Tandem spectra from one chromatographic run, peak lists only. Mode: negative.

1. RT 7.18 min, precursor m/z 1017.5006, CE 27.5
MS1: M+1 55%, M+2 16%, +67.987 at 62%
91.9776, 38; 112.9871, 100; 123.9530, 8; 174.8669, 8; 180.9742, 13;
199.0722, 9; 248.9606, 14; 326.8094, 12; 350.2815, 11; 399.7396, 10;
743.9332, 12

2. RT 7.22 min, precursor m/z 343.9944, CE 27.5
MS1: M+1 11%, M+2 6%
91.9752, 30; 103.9217, 35; 199.8764, 16; 225.8484, 19; 227.9853, 30;
256.0171, 70; 278.7330, 17; 300.0054, 100; 343.9952, 91

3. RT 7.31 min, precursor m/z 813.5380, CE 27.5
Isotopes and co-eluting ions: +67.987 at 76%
91.9771, 35; 112.9871, 100; 142.0900, 8; 163.8632, 9; 210.1487, 9;
221.9054, 8; 279.2331, 11; 296.9212, 10; 598.8327, 9

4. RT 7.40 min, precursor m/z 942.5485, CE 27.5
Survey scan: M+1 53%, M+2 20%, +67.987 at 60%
91.9725, 12; 91.9786, 11; 112.9871, 100; 158.0948, 5; 240.9237, 5;
383.3900, 5; 412.0753, 7

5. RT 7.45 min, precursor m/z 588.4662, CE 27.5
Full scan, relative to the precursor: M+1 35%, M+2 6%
91.9771, 3; 100.0416, 1; 120.9008, 1; 149.1663, 1; 261.8263, 1;
588.4670, 100

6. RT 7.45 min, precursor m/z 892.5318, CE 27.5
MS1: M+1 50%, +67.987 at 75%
79.0472, 5; 84.8682, 6; 85.8939, 5; 91.9728, 8; 112.9871, 100;
235.7550, 6; 235.8886, 6; 388.7425, 7; 546.8729, 6; 607.2075, 7;
779.7422, 7

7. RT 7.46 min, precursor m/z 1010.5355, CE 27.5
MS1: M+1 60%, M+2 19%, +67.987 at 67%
90.9979, 7; 91.9721, 21; 91.9783, 16; 112.9871, 100; 169.9468, 7;
225.0232, 7; 234.8530, 8; 261.8861, 8; 657.7592, 8; 907.8391, 8;
943.1920, 8; 963.6039, 9

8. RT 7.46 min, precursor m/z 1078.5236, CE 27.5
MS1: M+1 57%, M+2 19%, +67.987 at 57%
91.9776, 18; 112.9871, 100; 113.0858, 9; 115.0922, 8; 201.8539, 9;
243.9941, 9; 318.8935, 10; 493.3666, 9; 493.4472, 10; 779.7631, 10;
851.0344, 9

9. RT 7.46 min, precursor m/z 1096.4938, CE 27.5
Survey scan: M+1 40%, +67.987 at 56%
79.0254, 9; 91.9724, 21; 112.9871, 100; 129.9766, 9; 180.9738, 12;
199.2287, 11; 442.2787, 10; 751.5632, 12; 790.1760, 10

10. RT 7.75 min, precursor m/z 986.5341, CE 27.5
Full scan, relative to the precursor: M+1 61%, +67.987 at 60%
91.9738, 24; 112.9871, 100; 357.3716, 3; 515.0532, 4

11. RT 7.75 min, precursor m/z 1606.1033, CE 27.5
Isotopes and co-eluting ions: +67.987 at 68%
118.7537, 6; 145.5647, 5; 177.4634, 6; 239.4757, 6; 253.2174, 20;
279.2329, 100; 303.2333, 49; 317.0880, 7; 581.2496, 9; 740.5201, 20;
790.5391, 15; 1202.3658, 10; 1535.9556, 12

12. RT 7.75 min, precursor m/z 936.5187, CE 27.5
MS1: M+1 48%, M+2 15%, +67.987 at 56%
91.9711, 9; 91.9774, 40; 112.9870, 100; 200.1234, 5

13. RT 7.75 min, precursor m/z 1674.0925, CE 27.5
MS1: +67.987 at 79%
117.9687, 46; 122.1271, 48; 151.3513, 58; 175.4577, 58; 673.3347, 84;
812.9231, 97; 932.7457, 96; 1274.0039, 100

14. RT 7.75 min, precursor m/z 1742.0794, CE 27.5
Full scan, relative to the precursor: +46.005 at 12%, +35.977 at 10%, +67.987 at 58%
133.3259, 47; 138.9013, 49; 262.0644, 59; 274.7849, 68; 546.5555, 87;
549.2222, 92; 644.4825, 93; 906.1050, 86; 996.3851, 100

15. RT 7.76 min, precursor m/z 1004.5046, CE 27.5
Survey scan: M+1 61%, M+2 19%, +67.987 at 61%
91.1192, 7; 91.9716, 26; 91.9780, 47; 112.9872, 100; 146.9353, 7;
180.9729, 9; 184.2095, 9; 407.3059, 8; 486.4238, 10

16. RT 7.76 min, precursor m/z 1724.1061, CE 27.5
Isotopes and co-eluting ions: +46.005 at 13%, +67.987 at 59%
123.2883, 48; 145.2842, 52; 166.8445, 54; 178.0076, 52; 180.2329, 48;
225.6171, 81; 232.9246, 57; 235.8309, 60; 240.4061, 66; 256.0097, 69;
265.8220, 59; 347.9025, 69; 425.3066, 70; 769.0162, 88; 1009.8765, 89;
1156.3671, 100; 1473.6703, 96

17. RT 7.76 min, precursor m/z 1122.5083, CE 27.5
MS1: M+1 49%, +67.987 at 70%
91.9752, 49; 104.0904, 10; 112.9871, 100; 248.9612, 18; 353.8668, 11;
399.4398, 13; 634.1099, 13; 855.0182, 14; 855.2195, 14

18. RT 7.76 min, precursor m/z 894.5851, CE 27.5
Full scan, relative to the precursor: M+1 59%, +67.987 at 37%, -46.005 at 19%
85.0686, 13; 89.0252, 100; 91.9764, 73; 113.0910, 13; 207.7536, 12;
337.8721, 14; 593.9200, 14

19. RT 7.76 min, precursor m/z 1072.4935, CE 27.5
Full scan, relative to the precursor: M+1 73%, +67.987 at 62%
91.9726, 31; 91.9788, 23; 112.9871, 100; 131.1449, 10; 156.1955, 9;
180.9745, 15; 645.9165, 12; 728.2363, 10

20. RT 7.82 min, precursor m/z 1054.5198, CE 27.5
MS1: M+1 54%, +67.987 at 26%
91.9742, 53; 111.1265, 10; 112.9872, 100; 124.8523, 9; 691.7555, 11;
776.9178, 11

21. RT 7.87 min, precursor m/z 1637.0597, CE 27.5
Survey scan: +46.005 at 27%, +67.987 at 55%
152.9969, 13; 227.0374, 14; 241.0131, 27; 248.4293, 13; 255.2339, 36;
303.2339, 35; 385.2596, 15; 386.4612, 14; 391.2268, 27; 543.4599, 19;
688.4102, 18; 857.5177, 91; 858.5201, 100; 885.2634, 22; 959.4554, 21;
1342.8215, 20; 1489.3538, 23; 1541.2009, 22

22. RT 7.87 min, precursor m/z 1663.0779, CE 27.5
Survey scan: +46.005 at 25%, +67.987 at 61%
124.4653, 8; 143.8428, 10; 184.0445, 10; 185.2253, 13; 241.0137, 21;
255.2336, 35; 298.0656, 16; 303.2336, 29; 403.0916, 18; 553.2758, 32;
557.6875, 16; 857.5157, 100; 910.2049, 18; 982.4158, 19; 1122.4445, 20

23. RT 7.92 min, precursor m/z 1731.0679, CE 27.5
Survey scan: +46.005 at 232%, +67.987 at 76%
191.2320, 64; 245.0765, 61; 260.3691, 71; 324.1552, 79; 376.8713, 87;
528.2307, 92; 851.3215, 98; 857.5230, 100; 858.5266, 99; 1013.1797, 99

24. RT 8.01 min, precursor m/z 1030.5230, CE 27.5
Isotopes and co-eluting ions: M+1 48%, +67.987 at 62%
75.0211, 5; 91.9730, 20; 91.9792, 8; 112.9872, 100; 333.2803, 6;
524.4004, 6; 793.2932, 6

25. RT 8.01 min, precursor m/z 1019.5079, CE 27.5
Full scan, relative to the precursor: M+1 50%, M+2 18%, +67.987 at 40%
79.1139, 9; 91.9726, 27; 91.9784, 20; 152.9966, 10; 157.8586, 10;
241.0118, 20; 281.2497, 25; 303.2343, 45; 579.2955, 14; 715.5964, 13;
793.9625, 12; 883.5333, 100

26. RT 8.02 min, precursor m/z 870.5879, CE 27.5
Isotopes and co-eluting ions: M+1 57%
89.0250, 100; 91.9737, 37; 106.0826, 8; 112.9877, 11; 115.0417, 9;
279.2331, 31; 351.2048, 10; 613.2668, 9; 724.0554, 10

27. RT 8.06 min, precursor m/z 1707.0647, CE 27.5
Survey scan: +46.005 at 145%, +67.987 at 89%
138.3166, 41; 153.4222, 53; 193.0075, 52; 288.1454, 69; 498.3657, 90;
851.9485, 86; 883.5370, 95; 984.6375, 98; 1090.0702, 91; 1534.6891, 100

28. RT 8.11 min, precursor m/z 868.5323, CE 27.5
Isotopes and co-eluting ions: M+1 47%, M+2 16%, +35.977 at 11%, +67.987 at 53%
87.0093, 12; 91.9737, 94; 112.9871, 100; 199.0135, 11; 330.8963, 12;
664.9630, 14

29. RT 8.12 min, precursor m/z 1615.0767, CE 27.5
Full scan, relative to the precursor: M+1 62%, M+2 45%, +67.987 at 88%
126.4927, 8; 145.9756, 11; 194.2566, 12; 197.6225, 12; 241.0130, 19;
255.2330, 22; 263.6286, 14; 279.2327, 23; 312.2016, 14; 383.2929, 15;
391.2268, 25; 533.0124, 17; 583.1115, 18; 833.5245, 100; 969.3554, 18

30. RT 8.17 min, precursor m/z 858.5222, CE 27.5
79.9469, 22; 90.8986, 22; 91.9749, 100; 216.0311, 26; 241.0125, 65;
255.2336, 48; 277.7909, 25; 303.2343, 35; 304.2363, 38; 465.8164, 27;
858.5147, 39

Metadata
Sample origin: Mus musculus
Mass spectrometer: Thermo Q Exactive Orbitrap
Run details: material: blood plasma; medium: control diet; treatment: vehicle; sample source: Plasma; diet: ctrl; chromatography: Reversed phase; Thermo Acclaim C30 (150 x 2.1mm,3um)
Data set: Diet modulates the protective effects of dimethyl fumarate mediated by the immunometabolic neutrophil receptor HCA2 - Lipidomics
